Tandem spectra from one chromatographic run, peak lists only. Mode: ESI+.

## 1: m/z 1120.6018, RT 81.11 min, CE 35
1102.056 100
1077.350 91
989.882 73
890.128 73
587.916 61
699.689 60
956.763 58
412.049 53
723.825 47
707.210 45
1084.380 43
987.734 34
949.609 33
710.101 25
986.319 18
1118.478 16
1033.041 15
1103.943 13

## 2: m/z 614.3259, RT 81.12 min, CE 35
596.363 100
595.508 87
597.436 31
463.396 31
578.428 30
553.401 30
223.170 19
381.393 19
365.328 18
547.325 18
569.582 18
590.907 18
485.496 18
555.457 17
453.350 17
581.595 16
409.263 16
577.324 16

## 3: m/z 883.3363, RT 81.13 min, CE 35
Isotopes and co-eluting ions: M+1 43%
271.158 100
519.244 30
797.331 12
433.207 9
839.182 8
865.606 7
321.241 5
379.225 5
313.064 4
589.994 4
617.527 3
601.502 3
473.310 3
813.925 3
571.469 3
858.448 3
308.135 3
821.064 3

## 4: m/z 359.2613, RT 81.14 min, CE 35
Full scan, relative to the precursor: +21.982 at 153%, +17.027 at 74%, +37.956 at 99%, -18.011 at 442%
341.255 100
251.178 10
265.326 4
323.119 4
247.241 4
299.297 3
313.351 3
106.126 2
135.083 2
296.348 2
331.311 2
202.001 2

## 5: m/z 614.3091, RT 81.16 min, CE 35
595.483 100
596.544 46
581.576 26
597.541 22
577.369 22
582.555 21
553.445 19
579.419 17
545.804 16
311.666 15
580.543 14
591.595 14
416.291 13
569.354 13
567.443 12
578.060 12
479.548 11
292.756 10

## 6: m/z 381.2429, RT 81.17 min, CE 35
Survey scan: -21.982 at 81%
363.277 100
362.146 6
371.975 5
264.294 4
321.267 4
335.307 3
323.317 3
277.251 2
324.256 2

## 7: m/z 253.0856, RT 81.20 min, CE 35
151.010 100
235.246 36
225.157 25
238.040 21
197.140 15
207.099 10
128.993 10
195.212 10
217.028 10
211.113 7
137.095 6
169.075 6
152.027 5
193.090 5
94.958 5
133.143 5
239.171 5
174.899 4

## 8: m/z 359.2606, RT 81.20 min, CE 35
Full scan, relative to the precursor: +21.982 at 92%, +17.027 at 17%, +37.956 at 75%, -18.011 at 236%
341.336 100
340.421 61
251.294 9
323.276 6
202.243 4
299.274 3
317.141 2
191.188 2
312.761 2
135.017 2

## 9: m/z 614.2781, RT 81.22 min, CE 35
595.410 100
596.555 69
581.320 34
582.209 29
569.458 26
604.577 25
424.764 17
498.146 17
567.468 15
538.378 15
543.125 14
505.718 13
224.251 13
474.173 13
319.342 13
441.344 13
550.012 12
597.292 12

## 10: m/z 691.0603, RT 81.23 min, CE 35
672.609 100
673.410 85
420.437 42
653.919 35
529.188 34
544.643 31
637.048 29
595.996 27
519.520 26
359.223 24
631.066 22
270.056 22
655.337 21
553.610 20
566.617 20
548.606 20
627.468 19
662.743 18

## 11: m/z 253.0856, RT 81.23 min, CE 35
150.988 100
235.211 41
253.087 35
225.255 30
238.101 21
217.218 17
128.970 16
207.179 12
211.247 10
179.125 9
209.142 8
169.158 8
185.147 7
151.997 6
232.188 6
195.234 6
181.172 5
107.063 5

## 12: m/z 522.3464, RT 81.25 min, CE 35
184.050 100
503.399 60
504.422 52
185.057 30
186.101 14

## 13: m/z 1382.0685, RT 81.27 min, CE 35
1273.029 100
651.605 75
957.510 66
1294.580 47
1045.613 38

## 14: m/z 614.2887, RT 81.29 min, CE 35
596.473 100
581.410 95
595.469 89
590.682 38
341.046 34
415.156 33
553.464 29
526.977 27
551.456 26
570.103 26
597.196 24
261.088 24
421.190 23
221.128 21
541.879 21
399.420 21
577.428 20
385.277 20

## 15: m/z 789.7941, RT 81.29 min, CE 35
771.561 100
549.392 47
743.436 39
481.410 35
745.780 29
287.009 28
772.607 28
715.676 26
503.248 25
675.730 25
624.850 22
480.316 22
545.582 21
729.445 21
741.062 21
471.333 20
655.521 20
301.327 19

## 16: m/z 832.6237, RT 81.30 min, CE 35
496.518 100
419.401 12
814.516 2

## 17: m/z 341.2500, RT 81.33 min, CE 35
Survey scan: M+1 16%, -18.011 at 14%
325.277 100
324.331 25
307.203 10
314.383 7
301.205 2
283.153 2

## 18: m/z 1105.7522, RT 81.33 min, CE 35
1087.758 100
638.500 37
1014.256 28
1059.545 27
843.873 23
629.348 21
623.852 21
961.968 21
1024.222 19
900.389 19
849.631 19
990.339 19
340.759 17
970.488 16
1068.932 15
1081.108 15
925.956 13
796.554 11

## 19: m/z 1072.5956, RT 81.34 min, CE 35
909.055 100
1053.770 75
1054.651 58
722.788 54
844.431 49
910.589 46
792.887 36
956.301 34
778.559 32
889.650 32
871.338 25
780.613 23
1041.935 21
508.500 20
893.801 20
592.486 19
798.446 17
980.905 17

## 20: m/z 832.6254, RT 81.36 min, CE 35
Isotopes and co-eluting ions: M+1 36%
496.519 100
419.423 10
814.609 3
478.407 2

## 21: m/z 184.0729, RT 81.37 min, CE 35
86.016 100
124.996 28
59.986 12
166.106 8
148.031 3

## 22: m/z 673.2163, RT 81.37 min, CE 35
654.517 100
655.596 72
629.359 29
641.435 29
582.833 22
600.086 19
619.534 16
587.428 15
347.320 11
542.709 10
505.788 10
638.443 9
293.129 9
536.782 9
589.286 9
491.438 9
344.271 9
367.323 9

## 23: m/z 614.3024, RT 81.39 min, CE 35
595.569 100
596.420 48
597.204 43
581.443 39
553.359 35
568.016 30
554.100 30
470.533 30
436.437 26
587.284 25
521.035 23
569.801 23
565.168 21
573.828 21
578.351 21
524.201 20
458.119 19
371.097 19

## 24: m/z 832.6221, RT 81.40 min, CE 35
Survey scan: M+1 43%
496.507 100
419.380 12

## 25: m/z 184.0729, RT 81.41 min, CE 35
85.984 100
124.940 30
59.959 14
166.044 7
148.035 3
71.008 2

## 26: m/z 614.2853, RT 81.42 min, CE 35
595.498 100
596.576 75
581.338 43
531.520 35
529.264 33
577.548 32
553.414 32
582.542 30
425.429 29
567.606 26
520.587 24
570.531 23
605.235 20
481.399 19
383.301 18
585.424 17
484.815 17
540.355 16

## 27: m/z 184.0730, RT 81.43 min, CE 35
85.982 100
124.887 30
60.005 12
166.074 8
70.965 3

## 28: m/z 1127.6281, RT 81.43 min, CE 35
691.569 100
992.517 90
849.014 85
1002.107 85
816.689 84
951.200 82
739.933 60
776.971 53
959.215 53
987.178 50
1109.688 46
869.117 38
939.343 36
1014.230 35
966.998 19

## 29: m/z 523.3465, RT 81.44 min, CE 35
505.443 100
184.035 57
504.607 38
186.001 33
185.113 29
503.742 10
187.069 8
477.385 4
310.219 3
463.500 3
459.477 3
188.932 2
506.257 2
293.908 2
495.716 2
355.212 2
465.531 2

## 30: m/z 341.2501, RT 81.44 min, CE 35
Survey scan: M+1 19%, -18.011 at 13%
325.268 100
307.222 9
283.201 3
333.806 2

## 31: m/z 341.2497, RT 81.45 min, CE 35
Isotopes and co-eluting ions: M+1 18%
323.231 100
135.125 4
247.210 4
121.074 4
305.195 3
231.070 3
149.154 2
245.224 2
299.276 2
217.173 2
175.000 2

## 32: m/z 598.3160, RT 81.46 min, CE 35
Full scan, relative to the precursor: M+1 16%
262.114 100
579.402 5
244.086 5
580.371 4
184.982 3

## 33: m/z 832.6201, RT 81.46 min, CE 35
496.454 100
497.485 32
419.348 8
420.425 3

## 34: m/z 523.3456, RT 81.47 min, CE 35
505.521 100
504.528 91
184.002 77
185.016 51
186.086 50
503.573 7
514.406 5
187.060 5
385.247 4
423.256 4
310.744 4
463.161 4
365.973 3
474.454 3
365.085 3
370.866 3
214.207 3
467.454 3

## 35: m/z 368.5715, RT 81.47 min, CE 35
350.249 100
351.229 45
327.160 26
340.407 24
359.195 17
287.321 15
337.232 10
324.330 10
322.310 10
267.175 9
359.802 9
332.034 9
277.134 8
315.215 6
339.020 5
309.148 5
344.951 5
277.768 5

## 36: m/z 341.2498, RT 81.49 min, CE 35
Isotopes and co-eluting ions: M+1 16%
323.223 100
135.033 4
160.990 2
121.039 2
149.083 2
305.244 2
231.180 2

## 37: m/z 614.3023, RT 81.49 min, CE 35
595.497 100
596.438 85
581.312 36
597.410 34
539.479 30
571.894 29
523.367 24
483.147 21
521.377 20
605.137 18
432.261 16
553.281 16
441.385 16
480.500 16
577.860 15
328.108 13
470.409 13
570.651 12

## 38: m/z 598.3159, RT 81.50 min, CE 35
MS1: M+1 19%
262.033 100
244.006 7
184.921 7
579.652 4
580.489 3

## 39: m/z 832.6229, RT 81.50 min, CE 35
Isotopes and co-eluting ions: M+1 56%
496.434 100
497.503 30
419.351 9
420.418 2

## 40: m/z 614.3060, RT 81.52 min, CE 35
596.534 100
595.367 49
581.322 28
582.316 25
553.356 16
604.947 15
554.108 13
532.585 13
557.559 12
328.300 11
579.155 11
283.151 11
325.289 11
586.538 10
570.763 10
577.429 9
496.132 9
531.412 9

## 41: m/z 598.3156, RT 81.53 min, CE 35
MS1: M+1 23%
262.041 100
244.097 7
184.965 6
579.403 4
580.568 3
202.993 2

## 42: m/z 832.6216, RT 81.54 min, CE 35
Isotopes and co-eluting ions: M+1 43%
496.443 100
497.436 27
419.303 9
420.431 2

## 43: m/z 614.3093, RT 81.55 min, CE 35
595.469 100
596.373 43
582.429 31
554.609 25
578.565 22
393.718 20
570.372 20
269.309 19
571.433 18
287.275 16
605.350 16
503.904 15
577.634 14
581.494 14
591.721 14
511.365 13
513.581 12
553.486 12

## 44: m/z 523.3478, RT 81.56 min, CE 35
505.542 100
184.079 59
186.063 38
185.102 36
504.400 20
502.562 6
487.505 4
474.294 3
514.026 3
385.315 3
463.390 3
187.222 3
374.985 3
479.436 2
407.164 2
217.168 2

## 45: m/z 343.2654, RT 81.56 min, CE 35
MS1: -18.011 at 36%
325.345 100
307.367 7
283.323 2
315.348 2

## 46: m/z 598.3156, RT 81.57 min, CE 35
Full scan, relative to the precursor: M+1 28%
262.043 100
263.026 9
184.962 7
244.038 7
581.523 6
507.486 5
203.009 3
580.610 3
221.179 2

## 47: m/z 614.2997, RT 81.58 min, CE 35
595.439 100
596.423 70
605.011 31
553.302 28
591.122 28
549.068 21
568.043 20
536.508 19
417.359 18
577.223 18
551.573 17
582.420 17
433.674 17
478.372 16
578.286 16
448.934 16
511.470 15
483.546 15

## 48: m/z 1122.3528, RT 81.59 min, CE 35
990.111 100
878.143 37
890.118 33
991.299 32
766.021 15
778.216 12
1103.469 8
778.992 7
879.341 7
757.988 6
870.198 6
790.025 6
1092.563 4
891.423 4
971.249 4
746.289 4
777.559 4
675.034 3

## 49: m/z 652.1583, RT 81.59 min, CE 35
271.065 100
519.167 66
272.048 16
520.174 14
565.178 5
433.122 5
633.277 4
403.232 3

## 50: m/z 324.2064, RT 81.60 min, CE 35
268.160 100
212.132 3

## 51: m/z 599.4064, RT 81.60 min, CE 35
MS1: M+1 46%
262.053 100
507.492 13
263.072 12
581.474 9
185.010 7
244.026 6
221.081 4
203.108 3
515.484 3

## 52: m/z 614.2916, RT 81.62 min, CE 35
595.482 100
581.457 77
596.309 66
568.076 30
584.914 24
577.365 22
597.147 21
578.471 20
598.452 17
582.616 17
585.940 17
516.306 17
554.059 16
399.286 16
498.820 15
434.273 15
573.414 15
579.368 14

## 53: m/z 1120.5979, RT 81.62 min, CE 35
550.248 100
1016.197 78
665.309 66
761.526 60
776.613 47
778.002 43
735.172 40
1044.081 39
878.204 34
809.028 33
1083.648 31
666.796 30
989.966 28
1030.983 27
549.057 22
890.148 19
990.586 11

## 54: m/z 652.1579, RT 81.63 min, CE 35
271.056 100
519.136 64
520.281 17
272.149 17
565.092 8
633.255 5
433.109 5
475.197 2
634.238 2

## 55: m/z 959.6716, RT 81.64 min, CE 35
941.663 100
916.511 72
811.563 38
897.208 33
936.502 32
750.625 32
825.246 31
939.308 31
797.384 29
689.157 28
572.943 26
442.002 26
783.538 25
731.648 22
873.148 21
587.237 20
779.079 19
847.866 18

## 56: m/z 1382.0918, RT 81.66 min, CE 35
1351.821 100
1232.008 84
1346.015 47
1185.823 33

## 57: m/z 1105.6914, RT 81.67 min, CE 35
997.344 100
1082.242 66
1069.318 57
698.543 43
643.514 42
1035.568 40
1086.528 38
1061.392 35
563.514 34
816.261 32
719.408 31
776.528 30
1087.569 28
506.684 28
687.730 25
970.973 24
1027.990 21
943.619 20

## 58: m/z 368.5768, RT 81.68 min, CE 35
350.212 100
351.217 53
277.277 40
327.200 32
279.806 29
340.314 23
332.173 21
326.290 18
359.203 12
321.345 12
276.305 11
266.975 11
323.838 11
311.263 11
272.123 10
322.313 10
353.294 9
309.228 9

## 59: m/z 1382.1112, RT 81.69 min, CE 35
1087.338 100
1363.904 90
930.428 59
1309.231 55
978.278 40
468.447 39
1264.410 34
1306.952 31
1036.772 30
1229.893 19
1173.026 18
693.474 15
616.326 15
1206.240 13
588.289 12

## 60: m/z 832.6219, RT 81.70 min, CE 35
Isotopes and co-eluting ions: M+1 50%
497.458 100
496.454 70
498.489 37
419.320 8
420.357 7
421.336 2

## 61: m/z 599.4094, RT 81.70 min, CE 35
262.070 100
515.510 26
581.511 25
507.448 15
263.060 15
221.097 8
580.738 8
185.039 6
244.016 6
563.408 6
553.444 5
203.015 3
377.181 3
415.345 3
501.362 3

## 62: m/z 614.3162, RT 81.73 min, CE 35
595.431 100
596.439 79
577.455 27
553.479 26
582.291 24
578.364 23
581.321 21
568.466 20
569.881 18
548.540 16
500.740 16
597.219 15
353.187 13
525.836 13
431.351 13
576.433 12
545.740 11
507.790 11

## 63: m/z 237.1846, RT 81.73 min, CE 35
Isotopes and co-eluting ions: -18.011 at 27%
219.118 100
209.065 61
195.101 51
222.132 30
181.020 30
207.189 22
167.087 19
177.126 19
201.169 16
195.830 16
191.151 15
193.038 13
179.152 12
159.100 12
149.074 11
160.987 11
162.989 8
192.092 8

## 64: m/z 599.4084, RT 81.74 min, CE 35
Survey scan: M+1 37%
262.061 100
515.338 37
507.495 26
581.532 24
263.070 13
184.943 7
203.011 6
553.382 5
563.578 5
221.142 4
244.041 4
580.457 3
415.341 3
517.192 3
427.403 3
525.467 2
519.781 2
233.255 2

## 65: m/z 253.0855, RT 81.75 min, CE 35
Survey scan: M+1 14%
151.064 100
235.214 39
193.159 29
194.106 28
225.162 27
238.142 19
217.015 15
197.119 13
174.967 9
179.123 9
211.096 9
207.213 9
129.023 8
195.064 8
185.090 8
234.165 7
177.017 6
161.158 6

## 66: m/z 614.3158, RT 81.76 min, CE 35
595.475 100
596.470 90
581.443 33
604.946 31
554.171 30
597.404 29
409.318 27
586.521 25
568.535 24
521.315 19
583.545 18
448.284 17
420.776 16
302.357 14
461.998 14
578.304 14
526.255 14
513.445 12

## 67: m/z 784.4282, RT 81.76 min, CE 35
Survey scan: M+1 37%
622.420 100
604.496 17
766.582 4
765.820 2

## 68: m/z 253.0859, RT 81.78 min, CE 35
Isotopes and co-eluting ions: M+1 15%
151.073 100
225.106 55
194.131 38
235.128 32
238.114 27
193.042 26
217.190 14
151.956 11
196.941 11
129.112 10
155.025 7
221.216 7
207.213 7
133.070 7
211.134 7
176.919 6
179.132 6
209.135 6

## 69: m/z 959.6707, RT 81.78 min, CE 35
810.060 100
922.923 98
941.026 94
941.693 86
793.432 63
386.955 50
745.732 49
944.127 48
877.824 47
436.180 43
924.197 38
916.558 37
693.639 37
852.646 36
905.143 35
810.719 34
807.479 33
837.198 32

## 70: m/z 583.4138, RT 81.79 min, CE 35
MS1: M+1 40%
491.394 100
565.442 28
221.175 11
425.440 10
399.442 8
385.303 6
375.335 5
547.430 5
564.377 5
477.362 4
377.303 4
364.351 4
249.181 3
430.417 3
509.472 3
291.315 3
203.177 3
411.358 3

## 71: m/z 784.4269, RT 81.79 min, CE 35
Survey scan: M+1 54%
622.421 100
604.524 17

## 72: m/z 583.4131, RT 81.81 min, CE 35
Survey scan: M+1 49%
491.393 100
565.529 26
221.093 16
425.350 11
477.417 6
377.331 5
399.394 5
385.423 5
209.153 4
364.375 4
203.162 4
564.617 4
547.461 3
375.401 3
443.508 3
247.268 3
509.411 3
287.248 3

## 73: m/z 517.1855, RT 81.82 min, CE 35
323.144 100
291.148 37
499.532 16
161.081 8
481.309 5
337.310 5
177.018 4
485.397 3
393.297 3
295.128 3
489.398 3
437.987 3
508.192 3
473.500 2
327.004 2
469.385 2
480.192 2

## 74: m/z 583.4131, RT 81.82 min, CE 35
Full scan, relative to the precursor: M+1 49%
491.469 100
492.422 36
565.471 24
221.097 18
425.420 14
566.519 13
477.445 9
377.375 6
385.466 5
209.121 4
430.442 4
207.181 4
399.314 4
426.477 3
509.302 3
235.213 3
547.623 3
287.261 3

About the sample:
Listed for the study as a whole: Petroselinum crispum, blank sample
Instrument: LTQ-FT (Thermo Fisher Scientific)
Sample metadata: treatment: cultivation shelf grown; organism: Petroselinum crispum; tissue: shoot; cultivar: Paramount
Study: LC-MS analysis of parsley
